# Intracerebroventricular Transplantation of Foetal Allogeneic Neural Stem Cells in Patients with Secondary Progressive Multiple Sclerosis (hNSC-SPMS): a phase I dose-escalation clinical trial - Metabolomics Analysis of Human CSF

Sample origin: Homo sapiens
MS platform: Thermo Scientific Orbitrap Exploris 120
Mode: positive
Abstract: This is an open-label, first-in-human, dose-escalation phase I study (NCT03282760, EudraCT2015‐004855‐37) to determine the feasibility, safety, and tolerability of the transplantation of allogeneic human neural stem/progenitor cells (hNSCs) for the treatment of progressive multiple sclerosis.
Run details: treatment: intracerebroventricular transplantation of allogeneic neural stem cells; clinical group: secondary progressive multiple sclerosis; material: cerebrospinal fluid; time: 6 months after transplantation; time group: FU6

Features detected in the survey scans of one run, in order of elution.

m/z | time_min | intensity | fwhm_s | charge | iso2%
138.9954 | 2.27 | 7.8e4 | 1 | - | -
301.0585 | 2.27 | 7.5e4 | 1 | - | -
807.6358 | 2.27 | 7.4e4 | 1 | - | -
181.9882 | 2.27 | 7.3e4 | 1 | - | -
809.0849 | 2.27 | 6.8e4 | 8 | - | -
139.9633 | 2.27 | 6.5e4 | 2 | - | -
207.0323 | 2.27 | 6.2e4 | 1 | - | -
766.5731 | 2.27 | 6.2e4 | 1 | - | -
794.6054 | 2.27 | 6.0e4 | 3 | 1 | -
834.6540 | 2.27 | 5.7e4 | 2 | - | -
792.5888 | 2.27 | 5.7e4 | 1 | - | -
836.6708 | 2.27 | 5.7e4 | 2 | - | -
183.9856 | 2.27 | 5.6e4 | 2 | - | -
200.0004 | 2.27 | 5.2e4 | 2 | - | -
878.5800 | 2.27 | 5.1e4 | 1 | - | -
780.5519 | 2.27 | 4.6e4 | 3 | - | -
809.6523 | 2.27 | 4.5e4 | 6 | - | -
840.1577 | 2.27 | 4.1e4 | 3 | 1 | -
201.9910 | 2.27 | 4.0e4 | 1 | - | -
236.1104 | 2.27 | 8.0e5 | 1 | - | -
367.2456 | 2.27 | 7.0e5 | 2 | 1 | -
170.0964 | 2.27 | 2.2e5 | 3 | 1 | -
327.2531 | 2.27 | 1.7e5 | 2 | 1 | -
373.2561 | 2.27 | 9.6e4 | 2 | - | -
252.1198 | 2.27 | 6.4e4 | 1 | - | -
345.2636 | 2.27 | 4.8e4 | 2 | - | -
179.1542 | 2.28 | 1.6e5 | 1 | - | -
433.0474 | 2.28 | 1.3e5 | 1 | - | -
912.1977 | 2.28 | 1.1e5 | 10 | 1 | -
307.1880 | 2.28 | 9.8e4 | 2 | - | -
857.1862 | 2.28 | 7.6e4 | 2 | 1 | 67
451.2092 | 2.28 | 6.0e4 | 1 | - | -
415.0368 | 2.28 | 8.3e4 | 3 | 1 | -
110.5188 | 2.28 | 7.5e4 | 5 | - | -
90.0083 | 2.28 | 7.3e4 | 3 | - | -
237.1849 | 2.28 | 6.6e4 | 2 | - | -
852.2304 | 2.28 | 4.2e4 | 4 | - | -
853.2305 | 2.28 | 3.9e4 | 3 | 1 | -
361.2327 | 2.29 | 3.9e5 | 1 | - | -
299.2581 | 2.29 | 2.6e5 | 1 | - | -
277.1774 | 2.29 | 1.6e5 | 2 | - | -
281.2475 | 2.29 | 1.5e5 | 1 | - | -
402.3579 | 2.29 | 9.2e4 | 4 | 1 | -
264.0353 | 2.29 | 6.8e5 | 1 | 2 | -
391.0912 | 2.29 | 5.7e5 | 1 | - | -
284.5486 | 2.29 | 2.9e5 | 1 | - | -
195.1015 | 2.29 | 2.6e5 | 1 | - | -
876.5705 | 2.29 | 2.1e5 | 2 | 1 | -
481.0607 | 2.29 | 1.4e5 | 1 | - | -
850.5550 | 2.29 | 1.2e5 | 1 | 1 | -
435.0550 | 2.29 | 1.2e5 | 1 | - | -
512.9980 | 2.29 | 9.2e4 | 1 | - | -
285.5470 | 2.29 | 5.9e4 | 1 | - | -
615.8060 | 2.29 | 5.8e4 | 1 | - | -
845.1133 | 2.29 | 4.3e4 | 3 | 1 | -
534.9800 | 2.29 | 4.1e4 | 1 | - | -
558.1348 | 2.29 | 5.1e5 | 1 | - | -
523.0975 | 2.29 | 2.3e5 | 1 | 1 | -
560.1317 | 2.29 | 1.9e5 | 2 | - | -
323.1231 | 2.29 | 1.9e5 | 1 | - | -
99.0138 | 2.29 | 1.2e5 | 2 | - | -
199.1692 | 2.29 | 1.1e5 | 2 | - | -
373.0806 | 2.29 | 5.3e4 | 3 | - | -
209.1536 | 2.30 | 4.7e5 | 1 | - | -
182.0093 | 2.30 | 2.2e5 | 1 | - | -
555.0794 | 2.30 | 1.0e5 | 1 | - | -
365.1935 | 2.30 | 4.8e4 | 2 | - | -
357.0494 | 2.30 | 4.1e4 | 2 | - | -
124.0871 | 2.30 | 4.9e5 | 1 | - | -
113.0711 | 2.30 | 4.0e5 | 3 | - | -
299.0618 | 2.30 | 2.6e5 | 2 | - | -
225.0429 | 2.30 | 1.6e5 | 2 | - | -
491.0857 | 2.30 | 1.3e5 | 1 | 1 | -
205.0171 | 2.30 | 1.3e5 | 5 | - | -
248.0590 | 2.30 | 1.1e5 | 2 | - | -
322.0777 | 2.30 | 8.1e4 | 2 | - | -
795.2039 | 2.30 | 6.6e4 | 6 | - | -
356.0690 | 2.30 | 4.8e4 | 2 | - | -
792.2469 | 2.30 | 4.4e4 | 9 | - | -
315.0931 | 2.31 | 4.4e5 | 1 | - | -
509.0740 | 2.31 | 3.3e5 | 1 | 1 | 27
355.0700 | 2.31 | 2.9e5 | 2 | - | -
260.0181 | 2.31 | 1.3e5 | 1 | - | -
503.0660 | 2.31 | 1.1e5 | 1 | - | -
914.1967 | 2.31 | 6.5e4 | 11 | - | -
163.9905 | 2.31 | 5.0e4 | 7 | - | -
280.5315 | 2.31 | 4.4e4 | 1 | - | -
357.0668 | 2.31 | 4.1e4 | 2 | - | -
291.1955 | 2.31 | 7.5e5 | 1 | - | -
276.1595 | 2.31 | 5.7e5 | 1 | - | -
99.0138 | 2.31 | 1.1e5 | 2 | - | -
152.9949 | 2.31 | 5.2e4 | 4 | - | -
468.0846 | 2.31 | 5.1e4 | 1 | - | -
473.0400 | 2.32 | 2.1e5 | 1 | 1 | 21
435.2120 | 2.32 | 1.6e5 | 1 | - | -
451.0580 | 2.32 | 1.5e5 | 1 | 1 | 21
304.8943 | 2.32 | 1.2e5 | 6 | - | -
790.2485 | 2.32 | 7.3e4 | 6 | - | -
90.0085 | 2.32 | 6.6e4 | 3 | - | -
791.2490 | 2.32 | 6.5e4 | 5 | - | -
796.2047 | 2.32 | 5.5e4 | 6 | 1 | -
718.1338 | 2.32 | 5.0e4 | 3 | - | -
485.1129 | 2.32 | 4.4e5 | 1 | 1 | -
644.1902 | 2.32 | 4.2e5 | 2 | 1 | 33
595.1374 | 2.32 | 1.7e5 | 3 | 1 | 30
649.1456 | 2.32 | 1.6e5 | 2 | 1 | 37
480.1575 | 2.32 | 8.9e4 | 1 | - | -
361.5580 | 2.32 | 7.7e4 | 2 | 2 | -
717.1328 | 2.32 | 6.5e4 | 3 | - | -
464.1307 | 2.32 | 5.8e4 | 2 | - | -
382.0713 | 2.32 | 5.5e4 | 3 | 2 | -
972.1648 | 2.32 | 4.2e4 | 3 | 1 | 74
671.1274 | 2.32 | 4.0e4 | 3 | 1 | -
357.0493 | 2.33 | 2.1e5 | 2 | - | -
926.2495 | 2.33 | 1.9e5 | 4 | 1 | 63
327.2143 | 2.33 | 1.5e5 | 9 | - | -
716.1937 | 2.33 | 5.9e4 | 3 | - | -
359.0462 | 2.33 | 4.2e4 | 2 | - | -
429.0888 | 2.34 | 8.1e5 | 1 | 1 | 21
407.1830 | 2.34 | 5.3e5 | 1 | - | -
87.0918 | 2.34 | 1.4e5 | 2 | - | -
225.0429 | 2.34 | 7.8e4 | 1 | - | -
653.1246 | 2.34 | 6.9e4 | 3 | 1 | -
555.0793 | 2.34 | 5.7e4 | 1 | - | -
931.2049 | 2.34 | 3.8e5 | 5 | 1 | 67
709.0916 | 2.34 | 8.4e4 | 2 | 1 | 46
179.0927 | 2.34 | 5.9e4 | 1 | - | -
449.1640 | 2.34 | 2.8e5 | 1 | - | -
393.2613 | 2.34 | 9.6e4 | 4 | 1 | -
440.8694 | 2.34 | 5.0e4 | 6 | - | -
717.1942 | 2.34 | 4.3e4 | 3 | - | -
442.2589 | 2.35 | 5.6e5 | 1 | 1 | -
397.2011 | 2.35 | 5.4e5 | 1 | - | -
440.2433 | 2.35 | 3.1e5 | 1 | - | -
309.2061 | 2.35 | 2.1e5 | 1 | - | -
263.1278 | 2.35 | 1.5e5 | 1 | - | -
435.1570 | 2.35 | 1.5e5 | 1 | - | -
470.2903 | 2.35 | 1.0e5 | 1 | - | -
372.8818 | 2.35 | 5.6e4 | 5 | - | -
470.3688 | 2.35 | 4.1e4 | 2 | - | -
332.3313 | 2.35 | 2.2e5 | 4 | 1 | -
145.9792 | 2.35 | 7.7e4 | 8 | - | -
431.2981 | 2.35 | 7.4e4 | 2 | - | -
197.1536 | 2.35 | 6.7e4 | 1 | - | -
147.9774 | 2.35 | 3.9e4 | 9 | - | -
209.1536 | 2.36 | 3.8e5 | 1 | - | -
387.2719 | 2.36 | 1.8e5 | 1 | 1 | -
639.1061 | 2.36 | 1.5e5 | 1 | - | -
579.1057 | 2.36 | 9.7e4 | 2 | 1 | 27
420.8851 | 2.36 | 6.8e4 | 6 | - | -
382.3164 | 2.36 | 4.2e4 | 1 | - | -
343.2456 | 2.37 | 3.4e5 | 1 | - | -
124.0871 | 2.37 | 2.8e5 | 1 | - | -
83.0605 | 2.37 | 2.7e5 | 1 | - | -
638.1095 | 2.37 | 2.1e5 | 1 | - | -
243.1356 | 2.37 | 1.2e5 | 1 | - | -
211.1094 | 2.37 | 1.2e5 | 1 | - | -
431.3158 | 2.37 | 9.6e4 | 1 | - | -
352.8976 | 2.37 | 7.6e4 | 7 | - | -
521.2852 | 2.37 | 4.8e4 | 1 | - | -
312.2299 | 2.37 | 4.6e4 | 1 | - | -
597.1166 | 2.37 | 4.1e4 | 1 | - | -
267.1720 | 2.37 | 7.6e5 | 1 | 1 | -
289.1540 | 2.37 | 6.8e5 | 1 | 1 | -
299.2193 | 2.37 | 4.2e5 | 1 | - | -
249.1850 | 2.37 | 3.9e5 | 1 | 1 | -
80.0495 | 2.37 | 2.6e5 | 6 | - | -
330.1806 | 2.37 | 8.0e4 | 1 | - | -
277.2373 | 2.37 | 5.5e4 | 1 | - | -
294.2639 | 2.37 | 5.4e4 | 1 | - | -
241.1774 | 2.38 | 3.0e5 | 1 | - | -
472.9022 | 2.38 | 7.0e4 | 6 | - | -
835.1238 | 2.38 | 5.3e4 | 2 | 1 | 45
488.8726 | 2.38 | 4.9e4 | 6 | - | -
235.1693 | 2.38 | 4.0e5 | 1 | - | -
381.2612 | 2.38 | 1.1e5 | 1 | - | -
745.1544 | 2.38 | 6.9e4 | 2 | 1 | 46
577.1058 | 2.38 | 6.5e4 | 2 | 1 | -
762.1810 | 2.38 | 6.0e4 | 2 | 1 | 59
407.1829 | 2.38 | 4.3e4 | 1 | - | -
728.1443 | 2.38 | 4.2e4 | 2 | 1 | -
559.1317 | 2.38 | 4.0e5 | 2 | - | -
487.0921 | 2.38 | 3.2e5 | 2 | 1 | 21
355.2844 | 2.38 | 2.3e5 | 1 | - | -
561.1281 | 2.38 | 1.0e5 | 2 | 1 | -
277.1800 | 2.38 | 9.9e4 | 1 | - | -
447.0994 | 2.38 | 8.4e4 | 1 | - | -
727.1439 | 2.38 | 5.2e4 | 2 | - | -
482.1368 | 2.38 | 4.4e4 | 2 | - | -
537.1488 | 2.38 | 4.3e4 | 1 | - | -
685.4362 | 2.38 | 4.1e4 | 3 | - | -
637.1092 | 2.39 | 4.8e5 | 2 | - | -
357.3000 | 2.39 | 4.2e5 | 1 | 1 | -
339.2895 | 2.39 | 9.8e4 | 1 | - | -
632.1539 | 2.39 | 8.9e4 | 1 | - | -
608.8772 | 2.39 | 6.7e4 | 7 | - | -
335.2194 | 2.39 | 5.7e4 | 4 | - | -
375.3106 | 2.39 | 5.6e4 | 1 | - | -
465.2801 | 2.39 | 1.7e5 | 2 | 1 | -
770.8513 | 2.39 | 6.0e4 | 4 | - | -
417.3453 | 2.40 | 7.9e5 | 1 | 1 | -
443.0313 | 2.40 | 5.0e5 | 1 | 1 | 16
135.0030 | 2.40 | 4.3e5 | 1 | - | -
294.9390 | 2.40 | 3.7e5 | 6 | - | -
427.0678 | 2.40 | 1.4e5 | 1 | - | -
807.6354 | 2.40 | 6.0e4 | 1 | - | -
338.1090 | 2.40 | 5.5e4 | 2 | - | -
207.0330 | 2.40 | 5.0e4 | 1 | - | -
600.9885 | 2.40 | 4.9e4 | 1 | - | -
431.1337 | 2.40 | 4.3e4 | 1 | - | -
782.5677 | 2.40 | 7.7e5 | 1 | 1 | 10
298.0820 | 2.40 | 7.1e5 | 1 | 1 | -
430.9139 | 2.40 | 6.6e5 | 5 | 1 | -
113.0711 | 2.40 | 6.2e5 | 1 | - | -
124.0871 | 2.40 | 5.3e5 | 1 | - | -
406.1385 | 2.40 | 5.3e5 | 2 | 1 | 19
149.0449 | 2.40 | 5.1e5 | 2 | - | -
365.1360 | 2.40 | 4.4e5 | 2 | 1 | -
415.0871 | 2.40 | 4.2e5 | 1 | - | -
190.0714 | 2.40 | 3.9e5 | 2 | - | -
834.5992 | 2.40 | 3.3e5 | 1 | 1 | 17
498.9015 | 2.40 | 3.2e5 | 5 | 1 | -
433.0757 | 2.40 | 2.9e5 | 1 | - | -
270.9777 | 2.40 | 2.7e5 | 1 | - | -
216.9227 | 2.40 | 2.6e5 | 13 | - | -
741.1959 | 2.40 | 2.5e5 | 1 | - | -
87.0918 | 2.40 | 1.9e5 | 1 | - | -
465.0133 | 2.40 | 1.8e5 | 1 | 1 | -
634.8765 | 2.40 | 1.5e5 | 4 | - | -
396.0702 | 2.40 | 1.4e5 | 1 | - | -
547.0700 | 2.40 | 1.2e5 | 1 | - | -
101.0711 | 2.40 | 1.1e5 | 1 | - | -
833.6516 | 2.40 | 9.8e4 | 2 | - | -
393.1056 | 2.40 | 9.1e4 | 1 | - | -
322.2718 | 2.40 | 9.1e4 | 2 | - | -
217.1046 | 2.40 | 8.5e4 | 8 | - | -
375.0951 | 2.40 | 8.3e4 | 1 | - | -
469.0527 | 2.40 | 8.2e4 | 1 | - | -
818.6046 | 2.40 | 7.6e4 | 2 | - | -
218.9197 | 2.40 | 6.9e4 | 13 | - | -
168.0550 | 2.40 | 6.6e4 | 1 | - | -
836.6699 | 2.40 | 6.6e4 | 1 | - | -
80.9479 | 2.40 | 6.5e4 | 1 | - | -
683.0440 | 2.40 | 6.1e4 | 1 | - | -
125.0711 | 2.40 | 5.7e4 | 2 | - | -
434.1696 | 2.40 | 5.5e4 | 1 | - | -
319.2244 | 2.40 | 5.5e4 | 9 | - | -
73.0464 | 2.40 | 5.3e4 | 1 | - | -
169.0523 | 2.40 | 5.3e4 | 1 | - | -
944.5582 | 2.40 | 5.3e4 | 2 | 1 | -
101.1076 | 2.40 | 5.1e4 | 2 | - | -
335.1537 | 2.40 | 5.1e4 | 1 | - | -
838.8388 | 2.40 | 4.9e4 | 4 | - | -
851.5591 | 2.40 | 4.8e4 | 2 | - | -
792.5890 | 2.40 | 4.7e4 | 1 | - | -
150.0445 | 2.40 | 4.4e4 | 1 | - | -
136.0482 | 2.40 | 4.1e4 | 1 | - | -
151.0417 | 2.40 | 4.0e4 | 1 | - | -
474.9403 | 2.40 | 4.0e4 | 4 | - | -
463.2643 | 2.41 | 3.5e5 | 1 | 1 | 37
242.5325 | 2.41 | 1.2e5 | 2 | - | -
540.8897 | 2.41 | 9.0e4 | 6 | - | -
209.1536 | 2.41 | 8.5e4 | 1 | - | -
445.2563 | 2.41 | 8.4e4 | 1 | - | -
313.2350 | 2.41 | 6.8e4 | 2 | - | -
75.0998 | 2.41 | 6.0e4 | 1 | - | -
355.2844 | 2.41 | 8.2e5 | 1 | 1 | -
373.2949 | 2.41 | 3.9e5 | 1 | - | -
390.3217 | 2.41 | 2.3e5 | 1 | - | -
599.2396 | 2.41 | 1.0e5 | 1 | - | -
383.2042 | 2.42 | 4.4e5 | 1 | 1 | -
239.0950 | 2.42 | 2.8e5 | 1 | - | -
160.1120 | 2.42 | 2.1e5 | 1 | - | -
489.2201 | 2.42 | 2.1e5 | 1 | - | -
445.3133 | 2.42 | 5.9e4 | 1 | - | -
88.1122 | 2.42 | 5.0e4 | 8 | - | -
472.3401 | 2.42 | 2.9e5 | 1 | - | -
111.0204 | 2.42 | 2.8e5 | 9 | - | -
547.0588 | 2.42 | 1.1e5 | 2 | 1 | -
621.4189 | 2.42 | 7.8e4 | 1 | - | -
631.0774 | 2.43 | 1.7e5 | 1 | - | -
370.0569 | 2.43 | 1.4e5 | 5 | - | -
637.1090 | 2.43 | 7.1e5 | 1 | 1 | 34
539.1292 | 2.43 | 4.2e5 | 1 | - | -
521.1186 | 2.43 | 3.9e5 | 1 | - | -
110.5218 | 2.43 | 1.5e5 | 5 | - | -
689.1850 | 2.43 | 1.3e5 | 4 | - | -
583.0931 | 2.43 | 1.2e5 | 2 | - | -
845.1143 | 2.43 | 1.2e5 | 2 | - | -
80.0370 | 2.44 | 2.1e5 | 3 | - | -
533.3665 | 2.44 | 1.8e5 | 1 | - | -
317.0898 | 2.44 | 1.0e5 | 2 | - | -
728.2296 | 2.44 | 7.8e5 | 4 | - | -
733.2428 | 2.44 | 4.8e5 | 4 | 1 | -
359.0286 | 2.44 | 4.0e5 | 4 | - | -
281.0513 | 2.44 | 2.8e5 | 2 | - | -
740.1069 | 2.44 | 1.7e5 | 4 | - | -
264.0902 | 2.44 | 1.1e5 | 2 | - | -
299.0618 | 2.45 | 8.0e5 | 4 | - | -
224.0632 | 2.45 | 7.9e5 | 3 | - | -
248.0590 | 2.45 | 7.2e5 | 4 | - | -
315.0931 | 2.45 | 6.4e5 | 4 | - | -
357.0669 | 2.45 | 5.4e5 | 2 | - | -
692.1448 | 2.45 | 5.1e5 | 3 | - | -
356.0690 | 2.45 | 4.6e5 | 3 | - | -
843.1439 | 2.45 | 4.6e5 | 4 | 1 | 58
382.0446 | 2.45 | 4.4e5 | 2 | - | -
691.1394 | 2.45 | 3.4e5 | 3 | - | -
447.0998 | 2.45 | 3.1e5 | 3 | - | -
374.0980 | 2.45 | 2.2e5 | 2 | - | -
279.1591 | 2.45 | 2.0e5 | 1 | - | -
449.1140 | 2.45 | 1.9e5 | 3 | - | -
373.0805 | 2.45 | 1.8e5 | 4 | - | -
741.1060 | 2.45 | 1.4e5 | 3 | - | -
731.2269 | 2.45 | 1.3e5 | 3 | - | -
322.0778 | 2.45 | 3.4e5 | 4 | - | -
300.0612 | 2.45 | 2.0e5 | 4 | - | -
716.2289 | 2.45 | 2.0e5 | 4 | 1 | -
249.0585 | 2.45 | 1.9e5 | 3 | - | -
73.0465 | 2.45 | 1.3e5 | 3 | - | -
298.0865 | 2.45 | 1.3e5 | 2 | - | -
556.1555 | 2.46 | 3.1e5 | 2 | - | -
250.0559 | 2.46 | 9.9e4 | 3 | - | -
401.2873 | 2.46 | 5.5e5 | 1 | - | -
357.2614 | 2.47 | 6.2e5 | 1 | - | -
521.1184 | 2.47 | 3.5e5 | 2 | 1 | -
694.1437 | 2.47 | 1.8e5 | 4 | - | -
671.1533 | 2.47 | 1.3e5 | 1 | - | -
217.1048 | 2.47 | 1.3e5 | 2 | - | -
79.0291 | 2.47 | 1.2e5 | 2 | - | -
846.1443 | 2.47 | 1.1e5 | 3 | - | -
313.2350 | 2.47 | 6.8e5 | 1 | - | -
729.2299 | 2.47 | 4.2e5 | 4 | 1 | -
308.0258 | 2.47 | 3.4e5 | 4 | - | -
733.1475 | 2.47 | 2.7e5 | 3 | - | -
739.1064 | 2.47 | 2.6e5 | 3 | - | -
326.3782 | 2.47 | 2.3e5 | 3 | - | -
779.1539 | 2.47 | 2.1e5 | 3 | - | -
547.0589 | 2.47 | 1.9e5 | 2 | - | -
174.1277 | 2.47 | 1.8e5 | 7 | - | -
360.0278 | 2.47 | 1.1e5 | 2 | - | -
461.2905 | 2.47 | 2.1e5 | 1 | - | -
69.0447 | 2.47 | 1.6e5 | 9 | - | -
810.5936 | 2.47 | 1.6e5 | 1 | - | -
160.1120 | 2.48 | 1.6e5 | 1 | - | -
225.0429 | 2.48 | 1.1e5 | 1 | - | -
261.1309 | 2.48 | 1.1e5 | 8 | - | -
75.0998 | 2.48 | 9.4e4 | 3 | - | -
877.5742 | 2.48 | 9.3e4 | 2 | - | -
413.0905 | 2.48 | 3.3e5 | 5 | - | -
226.1591 | 2.49 | 6.7e5 | 1 | - | -
80.0495 | 2.49 | 6.0e5 | 7 | - | -
569.2514 | 2.49 | 4.9e5 | 1 | 1 | -
103.9553 | 2.49 | 4.1e5 | 1 | - | -
564.2960 | 2.49 | 1.9e5 | 1 | - | -
371.1829 | 2.49 | 1.8e5 | 1 | - | -
845.1136 | 2.49 | 1.2e5 | 2 | - | -
846.1141 | 2.49 | 1.2e5 | 1 | 1 | -
813.6203 | 2.49 | 5.7e4 | 6 | - | -
684.2038 | 2.49 | 4.9e4 | 4 | - | -
131.5336 | 2.49 | 4.1e4 | 2 | - | -
417.2643 | 2.50 | 2.8e5 | 1 | 2 | -
105.9537 | 2.50 | 2.5e5 | 2 | - | -
414.7864 | 2.50 | 1.1e5 | 1 | - | -
170.0964 | 2.50 | 1.1e5 | 6 | - | -
337.0751 | 2.50 | 7.1e4 | 5 | - | -
427.2667 | 2.50 | 6.9e4 | 1 | - | -
100.1123 | 2.50 | 6.3e4 | 5 | - | -
840.1579 | 2.50 | 5.4e4 | 2 | - | -
367.2453 | 2.50 | 5.1e4 | 2 | - | -
101.1075 | 2.50 | 5.0e4 | 5 | - | -
837.1990 | 2.50 | 4.6e4 | 1 | 1 | -
555.1765 | 2.50 | 4.5e4 | 5 | - | -
422.8821 | 2.50 | 4.4e4 | 5 | - | -
113.0711 | 2.50 | 6.9e5 | 1 | - | -
124.0870 | 2.50 | 5.7e5 | 1 | - | -
83.0605 | 2.50 | 5.1e5 | 1 | - | -
87.0918 | 2.50 | 2.5e5 | 1 | - | -
523.1828 | 2.50 | 1.6e5 | 1 | - | -
158.0964 | 2.50 | 1.1e5 | 7 | - | -
767.5134 | 2.50 | 8.9e4 | 1 | 1 | -
125.0710 | 2.50 | 7.3e4 | 1 | - | -
474.9403 | 2.50 | 6.5e4 | 5 | - | -
165.1135 | 2.50 | 5.3e4 | 4 | - | -
928.2488 | 2.50 | 5.3e4 | 5 | - | -
229.1410 | 2.50 | 5.1e4 | 5 | - | -
119.0857 | 2.50 | 4.3e4 | 4 | - | -
299.2581 | 2.50 | 4.1e4 | 4 | - | -
542.9277 | 2.50 | 4.0e4 | 3 | - | -
283.2243 | 2.51 | 1.5e5 | 1 | - | -
841.1553 | 2.51 | 9.3e4 | 4 | 1 | -
490.8697 | 2.51 | 4.1e4 | 5 | - | -
103.9555 | 2.51 | 5.4e5 | 4 | - | -
105.9537 | 2.51 | 2.5e5 | 2 | - | -
112.0181 | 2.51 | 1.0e5 | 3 | - | -
718.5316 | 2.51 | 6.3e4 | 1 | - | -
147.9837 | 2.52 | 5.5e5 | 6 | - | -
723.4867 | 2.52 | 1.6e5 | 1 | - | -
633.1505 | 2.52 | 4.2e5 | 6 | - | -
711.1292 | 2.52 | 2.8e5 | 2 | 1 | 48
